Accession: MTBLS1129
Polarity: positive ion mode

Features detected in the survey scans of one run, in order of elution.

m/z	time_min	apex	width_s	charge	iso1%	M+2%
670.406	4.03	1.1e4	4	-	-	-
557.317	4.03	1.1e4	2	-	-	-
553.315	4.03	1.0e4	2	-	-	-
699.405	4.03	9.3e3	1	-	-	-
689.397	4.03	6.8e3	2	-	-	-
909.838	4.03	6.2e3	2	-	-	-
569.947	4.03	5.8e4	2	-	-	-
933.914	4.03	4.8e4	2	3	147	-
569.157	4.03	4.6e4	2	-	-	-
705.696	4.03	4.4e4	2	-	-	-
564.358	4.03	4.1e4	2	-	-	-
706.936	4.03	3.9e4	2	-	-	-
935.568	4.03	3.7e4	2	3	146	-
696.669	4.03	3.7e4	2	-	-	-
565.347	4.03	3.7e4	2	-	-	-
700.937	4.03	2.8e4	3	-	-	-
565.144	4.03	2.8e4	2	-	-	-
564.155	4.03	2.4e4	2	-	-	-
570.527	4.03	2.3e4	2	-	-	-
689.929	4.03	2.1e4	2	-	-	-
554.139	4.03	1.5e4	2	-	-	-
700.682	4.03	1.5e4	1	2	115	-
708.181	4.03	1.4e4	2	-	-	-
697.901	4.03	1.3e4	2	-	-	-
582.531	4.03	1.2e4	2	-	-	-
573.728	4.03	1.1e4	1	-	-	-
702.156	4.03	1.0e4	1	-	-	-
571.126	4.03	1.0e4	2	-	-	-
699.150	4.03	9.4e3	1	-	-	-
567.123	4.03	7.5e3	1	-	-	-
707.678	4.04	4.3e4	2	-	-	-
568.164	4.04	4.0e4	2	-	-	-
707.428	4.04	3.4e4	2	2	96	-
578.953	4.04	3.3e4	2	-	-	-
570.741	4.04	3.0e4	2	-	-	-
564.560	4.04	2.6e4	1	-	-	-
565.549	4.04	2.6e4	2	-	-	-
951.240	4.04	2.5e4	2	-	-	-
566.346	4.04	2.3e4	2	-	-	-
570.148	4.04	2.3e4	2	-	-	-
